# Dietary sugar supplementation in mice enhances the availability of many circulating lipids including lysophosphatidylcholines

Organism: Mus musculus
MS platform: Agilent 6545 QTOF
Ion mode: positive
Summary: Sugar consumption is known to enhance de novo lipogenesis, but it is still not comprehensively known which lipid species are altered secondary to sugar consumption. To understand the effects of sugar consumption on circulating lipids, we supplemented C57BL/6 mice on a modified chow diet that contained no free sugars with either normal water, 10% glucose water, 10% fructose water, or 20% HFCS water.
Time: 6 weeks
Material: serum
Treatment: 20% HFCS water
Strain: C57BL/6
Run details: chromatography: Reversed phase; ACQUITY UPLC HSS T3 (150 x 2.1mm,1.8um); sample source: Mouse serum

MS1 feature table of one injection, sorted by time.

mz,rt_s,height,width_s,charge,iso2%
1276.4,1415,7.4e2,4,-,-
961.7,1415,3.1e2,4,-,-
678.5,1415,2.7e2,4,-,-
1277.4,1416,9.9e2,4,1,-
1304.4,1416,6.2e2,4,1,-
284.3,1416,3.9e2,11,-,-
914.8,1416,3.2e2,3,-,-
988.7,1416,5.9e2,5,1,-
1303.4,1416,4.3e2,3,-,-
892.8,1417,1.2e3,1,-,-
954.8,1417,9.3e2,6,-,-
939.8,1417,5.2e2,7,1,-
997.8,1417,4.3e2,4,-,-
744.5,1417,2.8e2,6,-,-
945.7,1417,1.0e3,5,1,-
919.7,1417,9.1e2,6,1,-
1000.8,1417,5.5e2,8,1,-
484.4,1417,5.3e2,151,-,-
987.7,1417,4.6e2,4,-,-
972.9,1417,3.6e2,2,-,-
1014.7,1417,3.5e2,4,-,-
937.8,1418,9.4e2,4,1,-
912.8,1418,6.6e2,4,-,-
965.8,1418,4.0e2,3,-,-
980.9,1418,8.6e2,4,-,-
922.8,1418,6.8e2,4,-,-
686.6,1419,5.1e2,5,1,-
936.8,1419,1.5e3,3,1,-
827.7,1419,1.0e3,4,1,-
1157.0,1419,8.2e2,4,1,-
796.7,1420,1.5e3,5,1,-
866.8,1420,7.2e2,6,1,-
869.7,1420,7.1e2,4,1,-
1143.0,1420,1.7e3,4,1,-
1055.9,1420,9.2e2,4,1,-
948.8,1420,5.7e2,2,-,-
962.8,1420,5.5e2,7,1,-
890.8,1421,7.9e2,5,-,-
551.5,1422,3.8e2,5,-,-
896.7,1422,7.4e2,9,-,-
1046.9,1422,7.3e2,5,1,-
438.4,1422,3.1e2,7,-,-
892.6,1423,3.9e2,26,-,-
603.5,1423,1.8e3,7,1,-
857.8,1423,7.7e2,6,1,-
941.8,1424,5.5e2,6,-,-
897.7,1424,4.0e2,7,-,-
987.9,1424,1.0e3,6,-,-
1350.4,1425,7.2e2,3,1,-
886.9,1425,3.9e2,4,-,-
895.7,1426,1.2e3,9,-,-
836.8,1426,7.2e2,2,-,-
912.9,1426,3.4e2,4,-,-
908.6,1426,2.9e2,5,-,-
988.9,1426,2.3e2,3,-,-
912.8,1426,1.4e3,8,1,-
974.9,1426,6.9e2,6,-,-
938.8,1426,4.2e2,10,-,-
716.6,1426,3.9e2,3,-,-
936.9,1426,3.4e2,4,-,-
1378.4,1426,2.9e2,3,1,-
937.7,1427,3.8e2,3,-,-
672.4,1427,3.1e2,11,-,-
283.3,1428,9.3e2,6,-,-
921.7,1428,7.5e2,10,-,-
964.7,1428,5.3e2,8,1,-
1047.9,1428,4.4e2,5,-,-
939.8,1428,3.8e2,8,-,-
792.6,1428,3.0e2,2,-,-
1034.9,1429,1.3e3,5,1,-
515.4,1429,3.9e2,4,-,-
955.8,1430,1.8e3,4,1,-
810.8,1430,1.4e3,5,1,-
938.8,1430,6.5e2,7,-,-
981.8,1430,4.5e2,4,-,-
1060.9,1430,2.9e2,2,-,-
892.8,1430,2.7e2,4,-,-
880.8,1430,7.2e2,6,-,-
841.7,1430,6.7e2,4,1,-
1003.8,1430,2.8e2,5,-,-
515.4,1431,5.5e2,6,-,-
974.9,1431,5.7e2,2,-,-
501.4,1431,5.3e2,9,-,-
922.9,1431,2.8e2,3,-,-
526.4,1431,2.6e2,4,-,-
280.3,1432,6.3e2,10,-,-
478.4,1432,3.3e2,6,-,-
283.3,1432,9.8e2,5,-,-
381.4,1432,9.3e2,6,-,-
338.3,1432,6.0e2,12,-,-
990.7,1433,5.3e2,8,1,-
968.9,1433,3.8e2,3,-,-
529.5,1433,3.1e2,8,-,-
893.8,1433,1.8e3,4,1,-
999.9,1433,1.3e3,2,1,-
662.6,1433,4.6e2,5,-,-
284.3,1433,3.8e2,10,-,-
700.5,1433,3.2e2,12,-,-
915.8,1434,1.7e3,6,-,-
1036.9,1434,8.8e2,8,1,-
947.7,1434,6.3e2,17,-,-
1016.8,1434,3.8e2,4,-,-
663.6,1434,3.5e2,5,-,-
967.8,1434,2.9e2,4,-,-
709.5,1435,9.4e2,3,1,-
979.9,1435,9.3e2,7,1,-
982.9,1435,6.6e2,9,-,-
1364.1,1435,5.6e2,2,1,-
1048.9,1435,3.7e2,6,-,-
205.2,1436,6.6e2,4,-,-
283.3,1436,6.2e2,4,-,-
245.2,1436,4.8e2,3,-,-
1424.4,1436,4.5e2,5,1,-
261.3,1436,4.1e2,2,-,-
151.1,1436,3.8e2,3,-,-
303.2,1436,7.5e2,4,-,-
923.8,1436,6.1e2,12,-,-
201.2,1436,5.4e2,3,-,-
372.4,1436,5.2e2,3,-,-
162.1,1436,5.1e2,3,-,-
159.1,1436,4.3e2,2,-,-
440.4,1436,4.0e2,24,-,-
386.4,1437,5.4e2,3,-,-
908.8,1437,1.6e3,5,-,-
897.7,1437,8.6e2,5,1,-
854.7,1437,6.0e2,2,-,-
964.8,1437,3.1e2,4,-,-
551.5,1440,9.9e2,5,-,-
826.8,1440,8.7e2,5,-,-
859.8,1440,8.3e2,6,1,-
990.9,1440,4.8e2,7,-,-
892.6,1440,4.4e2,14,-,-
943.8,1441,1.4e3,6,-,-
924.8,1441,4.1e2,9,-,-
976.9,1443,1.4e3,7,-,-
1498.4,1443,6.2e2,4,1,-
255.2,1443,4.0e2,5,-,-
193.2,1443,1.5e3,5,-,-
245.2,1443,6.4e2,5,-,-
260.2,1443,5.4e2,4,-,-
173.1,1443,5.2e2,5,-,-
165.2,1444,1.3e3,6,-,-
221.2,1444,8.4e2,7,-,-
283.3,1444,5.1e2,7,-,-
299.3,1444,4.8e2,4,-,-
884.8,1444,3.3e2,7,-,-
287.3,1444,1.5e3,6,1,-
217.2,1444,1.5e3,6,1,-
151.1,1444,1.1e3,6,-,-
261.3,1444,1.1e3,6,-,-
179.2,1444,1.0e3,6,-,-
207.2,1444,8.7e2,6,-,-
220.2,1444,4.2e2,2,-,-
230.2,1444,3.9e2,3,-,-
189.2,1445,1.7e3,5,-,-
203.2,1445,1.7e3,5,-,-
742.6,1445,1.1e3,5,1,-
329.2,1445,8.8e2,6,-,-
784.7,1445,5.3e2,5,-,-
225.2,1445,4.3e2,7,-,-
1065.9,1445,4.2e2,4,1,-
274.3,1445,3.8e2,4,-,-
234.2,1445,3.6e2,2,-,-
756.7,1445,2.4e2,3,-,-
150.1,1445,5.2e2,4,-,-
191.2,1445,3.7e2,4,-,-
381.4,1446,1.3e3,7,1,-
914.8,1446,5.8e2,7,1,-
211.2,1446,4.2e2,8,-,-
765.6,1446,4.0e2,6,-,-
1416.2,1446,3.5e2,2,-,-
249.3,1446,3.3e2,4,-,-
735.5,1446,1.1e3,5,1,-
940.8,1446,6.2e2,4,1,-
985.9,1446,4.3e2,5,-,-
760.5,1446,3.9e2,11,-,-
1004.9,1446,3.5e2,4,-,-
1010.9,1446,3.3e2,3,-,-
933.8,1447,1.6e3,5,1,-
952.8,1447,1.1e3,5,-,-
1038.9,1447,4.7e2,5,-,-
984.9,1447,4.1e2,6,-,-
283.3,1447,8.4e2,3,-,-
980.8,1447,6.4e2,4,1,-
908.8,1448,1.6e3,3,1,-
838.8,1448,1.6e3,5,1,-
1024.9,1448,1.2e3,6,1,-
501.4,1448,5.9e2,6,-,-
751.6,1448,5.4e2,11,-,-
515.4,1448,4.1e2,7,-,-
908.9,1448,9.9e2,2,1,-
764.6,1448,5.6e2,9,-,-
937.9,1448,3.0e2,5,-,-
869.8,1449,9.4e2,3,1,-
256.3,1449,8.8e2,8,-,-
367.3,1449,8.4e2,10,-,-
707.6,1449,6.3e2,3,-,-
338.3,1449,5.6e2,9,-,-
1039.9,1449,3.9e2,4,-,-
647.6,1449,9.1e2,2,1,-
284.3,1449,4.1e2,4,-,-
487.4,1449,4.1e2,5,-,-
672.4,1449,2.9e2,8,-,-
936.6,1449,2.7e2,7,-,-
1343.1,1450,1.3e3,2,-,-
733.6,1450,1.1e3,3,1,-
748.5,1450,3.5e2,9,-,-
1002.9,1450,3.4e2,4,-,-
151.1,1450,1.4e3,2,-,-
711.5,1450,9.4e2,3,1,-
942.8,1450,5.4e2,5,-,-
848.5,1451,4.8e2,8,-,-
429.4,1451,3.5e2,3,-,-
1573.4,1451,6.1e2,3,1,-
395.4,1451,5.4e2,8,-,-
218.2,1452,8.8e2,5,-,-
166.2,1452,5.0e2,6,-,-
234.2,1452,8.1e2,6,-,-
676.6,1452,6.7e2,13,-,-
761.7,1452,5.8e2,7,-,-
150.1,1453,1.4e3,6,-,-
173.1,1453,1.2e3,6,-,-
255.2,1453,1.1e3,6,-,-
231.2,1453,1.0e3,6,-,-
230.2,1453,9.0e2,6,-,-
241.2,1453,7.9e2,5,-,-
303.2,1453,6.5e2,8,-,-
246.2,1453,6.0e2,5,-,-
1363.2,1453,4.3e2,4,-,-
700.6,1453,4.1e2,6,-,-
187.1,1453,1.5e3,6,-,-
275.3,1453,5.7e2,4,-,-
314.3,1453,5.6e2,6,-,-
301.3,1453,4.0e2,5,-,-
732.6,1453,3.5e2,9,-,-
529.4,1453,3.3e2,7,-,-
235.2,1454,1.8e3,6,-,-
327.3,1454,7.1e2,6,-,-
159.1,1454,1.8e3,6,-,-
285.3,1454,1.5e3,7,-,-
299.3,1454,1.3e3,6,-,-
271.2,1454,1.1e3,6,-,-
274.3,1454,8.1e2,6,-,-
834.8,1454,6.1e2,6,1,-
860.8,1454,6.1e2,7,-,-
1364.2,1454,5.0e2,5,-,-
908.8,1456,7.5e2,2,-,-
936.8,1456,1.0e3,2,-,-
987.9,1456,3.7e2,5,-,-
961.9,1457,1.4e3,5,-,-
283.3,1457,9.1e2,7,-,-
577.5,1457,5.9e2,5,-,-
579.5,1457,4.6e2,5,-,-
603.5,1457,4.5e2,4,-,-
1647.5,1457,3.6e2,3,1,-
920.8,1457,2.9e2,2,-,-
605.6,1458,1.2e3,5,1,-
936.9,1458,1.0e3,3,1,-
980.9,1458,5.7e2,5,1,-
1006.9,1458,4.8e2,7,-,-
1055.9,1458,3.1e2,4,-,-
805.5,1458,2.4e2,3,-,-
678.6,1458,8.1e2,3,-,-
972.9,1458,3.9e2,6,-,-
672.4,1459,3.0e2,7,-,-
886.8,1459,3.0e2,4,-,-
722.6,1459,4.7e2,2,-,-
765.6,1459,3.3e2,7,-,-
1026.9,1460,7.6e2,6,1,-
925.8,1460,5.2e2,4,-,-
731.6,1460,4.1e2,3,-,-
1007.9,1460,3.7e2,5,-,-
792.6,1460,3.5e2,14,-,-
1145.0,1460,2.5e2,2,-,-
478.4,1460,3.8e2,4,-,-
982.9,1460,3.7e2,5,-,-
721.6,1461,1.8e3,4,1,-
1041.0,1461,3.8e2,4,-,-
678.6,1461,1.4e3,5,1,-
893.8,1461,1.3e3,2,-,-
747.6,1461,1.1e3,4,1,-
381.4,1461,7.8e2,8,1,-
942.8,1461,4.5e2,3,-,-
687.6,1462,1.5e3,2,1,-
283.3,1462,9.8e2,7,-,-
256.3,1462,8.5e2,14,-,-
731.7,1462,5.3e2,4,-,-
1269.1,1463,6.0e2,2,-,-
698.6,1463,6.0e2,2,-,-
1359.2,1463,3.8e2,2,-,-
730.7,1463,5.4e2,7,-,-
866.8,1463,5.3e2,5,1,-
687.6,1464,1.6e3,3,1,-
1294.1,1464,1.4e3,4,1,-
944.9,1464,9.8e2,8,-,-
163.1,1464,1.5e3,2,-,-
391.3,1464,3.4e2,5,-,-
395.4,1465,3.6e2,6,-,-
261.3,1466,1.6e3,7,1,-
221.2,1466,1.6e3,3,-,-
271.2,1466,9.3e2,5,-,-
173.1,1466,8.0e2,6,-,-
836.7,1466,6.6e2,4,-,-
327.3,1466,4.7e2,9,-,-
623.6,1466,3.6e2,3,-,-
912.8,1466,3.6e2,3,-,-
970.9,1466,3.2e2,4,-,-
313.3,1466,1.5e3,6,1,-
207.2,1466,1.4e3,5,-,-
299.3,1466,8.4e2,8,-,-
945.9,1466,6.7e2,9,-,-
647.6,1466,4.7e2,5,-,-
301.3,1466,4.6e2,7,-,-
151.1,1467,1.8e3,6,-,-
672.6,1467,1.7e3,2,-,-
159.1,1467,1.3e3,6,-,-
235.2,1467,1.1e3,6,-,-
1315.2,1467,1.0e3,3,1,-
255.2,1467,5.8e2,7,-,-
663.5,1467,5.6e2,10,1,-
241.2,1467,5.1e2,5,-,-
737.7,1467,4.6e2,4,-,-
648.6,1467,4.1e2,3,-,-
736.7,1467,4.0e2,2,-,-
179.2,1467,1.7e3,6,1,-
285.3,1467,1.2e3,7,-,-
1322.2,1467,1.2e3,8,-,-
150.1,1467,9.2e2,6,-,-
367.3,1467,6.9e2,12,-,-
187.1,1468,1.1e3,5,-,-
537.5,1468,4.9e2,3,-,-
563.5,1468,4.5e2,6,-,-
204.2,1468,5.3e2,7,-,-
206.2,1468,3.8e2,5,-,-
810.8,1469,5.3e2,3,-,-
482.4,1469,2.8e2,4,-,-
956.9,1469,4.5e2,4,-,-
888.8,1470,1.8e3,5,1,25
990.9,1470,8.0e2,2,-,-
502.4,1471,3.0e2,3,-,-
880.8,1472,1.4e3,3,1,21
283.3,1472,1.1e3,3,-,-
936.6,1472,2.7e2,4,-,-
1017.0,1472,1.7e3,11,-,-
1346.2,1472,1.6e3,5,1,-
1044.0,1472,1.2e3,8,1,-
950.9,1472,7.3e2,6,1,-
1034.9,1472,6.2e2,5,1,-
911.8,1472,5.5e2,5,1,-
713.6,1472,5.4e2,7,-,-
701.6,1472,5.2e2,5,-,-
677.6,1472,3.3e2,5,-,-
864.5,1472,2.5e2,3,-,-
1029.0,1473,1.7e3,5,1,-
1043.0,1473,6.2e2,12,-,-
986.9,1473,3.4e2,4,-,-
723.6,1473,1.4e3,5,1,-
984.9,1473,8.0e2,5,1,-
937.8,1473,6.8e2,4,-,-
1056.0,1473,2.5e2,3,-,-
1008.9,1474,9.6e2,5,1,-
915.9,1474,4.3e2,3,-,-
1022.9,1474,4.1e2,2,-,-
1399.2,1474,3.0e2,3,-,-
1372.2,1474,1.5e3,4,1,-
744.6,1475,5.9e2,2,-,-
914.9,1475,4.6e2,12,-,-
792.6,1475,3.9e2,7,-,-
714.6,1475,6.7e2,12,-,-
850.8,1476,6.6e2,4,1,-
239.2,1476,4.5e2,3,-,-
1360.2,1476,6.0e2,3,1,-
744.7,1477,8.7e2,4,1,-
1046.0,1477,2.8e2,3,-,-
1334.2,1477,6.6e2,4,1,-
876.8,1477,5.8e2,6,-,-
502.4,1477,3.1e2,8,-,-
381.4,1478,1.6e3,6,1,-
283.3,1478,1.4e3,11,-,-
1349.2,1478,6.0e2,4,1,-
1322.2,1478,5.5e2,3,1,-
529.4,1478,3.3e2,9,-,-
1336.2,1478,5.4e2,7,1,-
516.4,1478,3.1e2,5,-,-
972.9,1479,1.1e3,7,1,-
163.1,1479,5.9e2,3,-,-
281.2,1479,5.1e2,3,-,-
894.9,1479,4.2e2,5,-,-
925.8,1479,3.1e2,4,-,-
951.8,1479,4.0e2,4,1,-
934.9,1479,2.7e2,4,-,-
1033.0,1480,3.2e2,5,-,-
941.9,1480,3.1e2,9,-,-
833.8,1480,2.9e2,2,-,-
722.5,1480,2.6e2,3,-,-
711.6,1481,5.0e2,4,-,-
869.8,1481,5.4e2,3,-,-
765.6,1481,4.1e2,14,-,-
832.8,1481,3.1e2,4,-,-
876.7,1481,2.9e2,6,-,-
